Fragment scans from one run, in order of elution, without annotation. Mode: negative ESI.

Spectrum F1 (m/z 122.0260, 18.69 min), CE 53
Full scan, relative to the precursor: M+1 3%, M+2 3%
51.063 [28]
61.988 [60]
66.035 [29]
94.031 [100]
122.026 [50]

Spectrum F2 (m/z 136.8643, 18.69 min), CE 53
60.038 [18]
63.143 [16]
64.292 [18]
67.405 [21]
73.279 [24]
93.035 [100]
136.864 [82]

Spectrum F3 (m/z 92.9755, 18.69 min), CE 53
50.521 [75]
51.505 [75]
62.580 [75]
65.015 [100]
67.240 [83]
73.277 [79]

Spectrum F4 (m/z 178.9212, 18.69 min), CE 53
50.562 [56]
57.976 [100]
71.013 [72]
76.938 [80]
123.444 [68]

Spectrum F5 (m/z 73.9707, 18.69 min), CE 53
56.472 [65]
57.127 [78]
60.307 [77]
62.790 [75]
67.784 [71]
73.971 [100]

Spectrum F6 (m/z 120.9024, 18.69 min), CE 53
63.118 [93]
66.520 [86]
85.155 [100]
96.280 [99]

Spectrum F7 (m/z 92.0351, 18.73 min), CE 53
52.644 [4]
56.927 [3]
58.801 [4]
59.772 [3]
61.221 [4]
62.351 [4]
89.496 [4]
92.035 [100]

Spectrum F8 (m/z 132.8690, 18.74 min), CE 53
61.558 [6]
63.407 [6]
66.227 [6]
68.104 [6]
132.869 [100]

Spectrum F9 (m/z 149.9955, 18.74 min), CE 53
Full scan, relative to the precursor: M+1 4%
54.516 [66]
78.855 [100]
99.756 [78]
105.469 [80]

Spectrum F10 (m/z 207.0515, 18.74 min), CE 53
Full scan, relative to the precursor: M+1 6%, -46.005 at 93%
57.495 [76]
132.264 [100]

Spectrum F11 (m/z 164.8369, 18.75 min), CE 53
51.078 [69]
71.078 [89]
126.015 [100]
139.165 [91]

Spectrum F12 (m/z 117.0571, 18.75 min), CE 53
54.934 [29]
58.057 [30]
70.938 [32]
73.030 [53]
99.927 [100]
104.919 [37]
117.057 [41]

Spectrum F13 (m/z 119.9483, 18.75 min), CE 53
53.028 [13]
61.988 [100]
66.089 [15]
71.969 [16]

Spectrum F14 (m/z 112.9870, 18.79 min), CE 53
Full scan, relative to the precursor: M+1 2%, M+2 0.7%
66.240 [3]
68.996 [100]
75.851 [4]
85.030 [5]
110.599 [4]

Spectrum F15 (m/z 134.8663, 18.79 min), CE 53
62.529 [6]
69.149 [6]
86.754 [6]
89.025 [11]
100.664 [6]
113.326 [6]
131.307 [6]
131.751 [6]
134.867 [100]

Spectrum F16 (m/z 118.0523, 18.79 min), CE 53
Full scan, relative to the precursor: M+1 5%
53.378 [54]
56.280 [49]
74.025 [100]

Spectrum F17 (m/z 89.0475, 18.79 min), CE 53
71.014 [100]
87.009 [53]

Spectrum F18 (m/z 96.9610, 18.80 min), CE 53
52.038 [10]
66.071 [7]
78.959 [53]
79.958 [31]
90.956 [8]
96.961 [100]

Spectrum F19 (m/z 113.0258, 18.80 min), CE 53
59.465 [4]
66.676 [3]
68.996 [100]
82.141 [4]
84.176 [5]
87.999 [4]
94.456 [5]
95.520 [5]
106.874 [5]

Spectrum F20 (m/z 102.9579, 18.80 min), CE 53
53.617 [21]
57.034 [71]
59.014 [100]
76.506 [30]
79.248 [26]
97.628 [25]

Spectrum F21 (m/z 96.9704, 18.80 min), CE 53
52.378 [12]
78.784 [15]
78.959 [100]
79.958 [44]

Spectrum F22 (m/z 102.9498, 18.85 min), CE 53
57.034 [66]
59.014 [100]
59.900 [27]
73.030 [72]

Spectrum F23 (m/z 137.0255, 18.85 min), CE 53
57.016 [18]
89.124 [17]
93.035 [100]

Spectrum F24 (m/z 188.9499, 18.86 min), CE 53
52.903 [71]
55.482 [71]
58.671 [67]
59.455 [73]
62.842 [80]
86.697 [100]
163.216 [88]
172.059 [96]

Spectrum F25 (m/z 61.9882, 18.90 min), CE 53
61.988 [100]

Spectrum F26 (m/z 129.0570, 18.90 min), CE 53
51.539 [30]
54.172 [29]
54.568 [32]
61.132 [32]
62.474 [44]
66.371 [35]
70.144 [35]
73.466 [47]
79.827 [34]
84.944 [100]

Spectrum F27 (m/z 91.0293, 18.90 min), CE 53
70.742 [35]
79.570 [42]
91.029 [100]

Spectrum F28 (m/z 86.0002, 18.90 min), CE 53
74.569 [33]
78.996 [35]
86.000 [100]

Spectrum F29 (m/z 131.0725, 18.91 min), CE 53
64.095 [43]
85.067 [93]
86.941 [54]
131.073 [100]

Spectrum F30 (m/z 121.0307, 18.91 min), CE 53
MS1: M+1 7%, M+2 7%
67.910 [15]
81.038 [16]
107.937 [16]
113.149 [15]
121.031 [100]

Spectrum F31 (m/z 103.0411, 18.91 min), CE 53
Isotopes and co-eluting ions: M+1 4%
59.014 [100]
77.425 [93]

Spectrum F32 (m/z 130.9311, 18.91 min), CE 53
59.289 [93]
82.774 [96]
93.396 [98]
113.410 [100]

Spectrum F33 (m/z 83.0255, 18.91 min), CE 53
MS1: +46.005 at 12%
58.741 [40]
76.271 [40]
83.026 [100]

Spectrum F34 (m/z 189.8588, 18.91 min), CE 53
53.575 [73]
58.485 [77]
91.974 [88]
122.169 [97]
135.896 [100]
142.514 [86]
181.640 [87]

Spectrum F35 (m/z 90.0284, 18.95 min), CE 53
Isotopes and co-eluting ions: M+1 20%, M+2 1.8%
51.363 [4]
53.515 [4]
54.108 [4]
55.148 [4]
55.190 [4]
62.348 [4]
67.696 [4]
69.387 [4]
90.028 [100]

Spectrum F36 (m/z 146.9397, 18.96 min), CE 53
52.789 [3]
61.988 [100]
76.319 [4]
86.417 [4]
87.926 [7]
89.025 [6]
102.845 [4]

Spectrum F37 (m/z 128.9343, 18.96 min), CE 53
55.368 [51]
62.357 [59]
84.944 [100]
111.923 [75]

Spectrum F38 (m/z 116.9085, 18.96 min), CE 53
58.990 [27]
59.014 [34]
71.050 [41]
73.030 [43]
82.974 [40]
99.927 [100]

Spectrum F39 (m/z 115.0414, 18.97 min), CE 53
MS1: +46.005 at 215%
55.097 [79]
55.745 [96]
56.615 [85]
59.341 [97]
62.709 [99]
62.882 [95]
103.430 [100]

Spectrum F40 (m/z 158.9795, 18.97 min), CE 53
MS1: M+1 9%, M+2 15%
55.089 [54]
70.251 [68]
81.758 [70]
102.990 [100]
140.358 [80]

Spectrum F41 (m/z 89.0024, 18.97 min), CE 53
71.014 [100]
87.009 [74]

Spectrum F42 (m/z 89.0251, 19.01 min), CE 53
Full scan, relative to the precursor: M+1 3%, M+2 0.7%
71.014 [2]
87.009 [2]
89.025 [100]

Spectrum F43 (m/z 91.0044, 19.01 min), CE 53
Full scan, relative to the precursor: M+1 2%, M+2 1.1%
61.069 [93]
74.696 [100]

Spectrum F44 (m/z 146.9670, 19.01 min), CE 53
61.988 [100]
84.002 [4]
87.926 [8]
89.025 [7]
102.950 [5]
104.867 [5]
131.007 [4]

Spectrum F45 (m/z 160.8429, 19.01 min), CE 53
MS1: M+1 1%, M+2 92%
73.030 [46]
86.098 [18]
118.161 [19]
160.844 [100]

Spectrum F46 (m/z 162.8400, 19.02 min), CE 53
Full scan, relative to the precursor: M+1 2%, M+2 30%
51.719 [14]
63.743 [17]
76.255 [18]
77.780 [16]
79.348 [19]
85.795 [17]
88.829 [15]
90.900 [18]
100.485 [17]
100.673 [18]
162.840 [100]

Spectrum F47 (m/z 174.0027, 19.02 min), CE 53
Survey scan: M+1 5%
61.238 [4]
61.988 [100]
91.977 [4]
107.611 [4]
172.422 [3]

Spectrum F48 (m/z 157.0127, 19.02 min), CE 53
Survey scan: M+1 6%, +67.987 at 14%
58.964 [15]
81.065 [18]
89.025 [100]
112.883 [17]

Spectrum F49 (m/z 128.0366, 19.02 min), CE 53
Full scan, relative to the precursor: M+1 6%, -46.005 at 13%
52.571 [34]
75.222 [31]
85.076 [33]
128.036 [100]

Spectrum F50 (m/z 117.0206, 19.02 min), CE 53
52.955 [28]
65.922 [34]
71.051 [46]
73.030 [56]
83.967 [37]
99.927 [100]

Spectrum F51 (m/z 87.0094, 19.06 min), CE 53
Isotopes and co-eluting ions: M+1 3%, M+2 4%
66.071 [20]
66.914 [18]
87.009 [100]

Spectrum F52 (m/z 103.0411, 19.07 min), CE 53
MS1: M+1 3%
57.035 [41]
59.014 [100]
70.093 [26]
73.030 [78]
103.041 [95]

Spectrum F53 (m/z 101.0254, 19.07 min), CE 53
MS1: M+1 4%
59.013 [96]
74.302 [78]
80.727 [78]
81.745 [100]

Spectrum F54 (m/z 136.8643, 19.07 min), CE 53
93.035 [100]
93.047 [19]
131.166 [18]
136.863 [87]

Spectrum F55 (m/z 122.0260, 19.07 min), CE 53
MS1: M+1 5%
61.988 [59]
66.035 [45]
82.115 [31]
94.031 [93]
122.026 [100]

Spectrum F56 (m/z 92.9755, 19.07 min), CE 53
59.750 [82]
62.233 [97]
75.931 [79]
83.620 [100]

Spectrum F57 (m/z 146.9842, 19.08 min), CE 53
61.988 [100]
87.926 [8]
89.025 [13]
91.975 [12]
103.109 [6]

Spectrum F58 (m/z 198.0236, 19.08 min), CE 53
53.593 [42]
53.777 [41]
54.453 [43]
56.866 [48]
63.962 [54]
64.759 [46]
92.045 [51]
130.564 [55]
198.024 [100]

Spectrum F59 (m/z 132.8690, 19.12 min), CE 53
60.468 [6]
62.451 [7]
62.496 [6]
66.782 [7]
80.326 [7]
84.870 [9]
95.424 [9]
115.911 [8]
132.869 [100]

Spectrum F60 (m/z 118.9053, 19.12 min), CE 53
50.033 [88]
54.949 [93]
65.142 [84]
66.659 [96]
75.279 [82]
94.809 [92]
114.066 [100]

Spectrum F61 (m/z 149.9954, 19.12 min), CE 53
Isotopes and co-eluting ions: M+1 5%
75.340 [59]
82.795 [64]
106.006 [69]
134.597 [64]
149.994 [100]

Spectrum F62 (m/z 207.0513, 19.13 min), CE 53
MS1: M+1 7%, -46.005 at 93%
59.423 [67]
62.767 [83]
63.117 [72]
95.393 [100]

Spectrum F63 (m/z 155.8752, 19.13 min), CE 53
57.975 [100]
91.976 [17]
100.122 [13]
123.029 [13]
134.113 [12]
137.948 [12]
138.009 [12]
155.876 [26]

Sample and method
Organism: Rattus norvegicus
Mass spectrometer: Thermo Q Exactive Orbitrap
Material: serum
Treatment: vehicle (saline)
Health: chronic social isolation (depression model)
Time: 3 weeks treatment
Run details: group: Chronic social isolation; chromatography: HILIC; SeQuant ZIC-HILIC (150 x 2.1mm,5um)
Study: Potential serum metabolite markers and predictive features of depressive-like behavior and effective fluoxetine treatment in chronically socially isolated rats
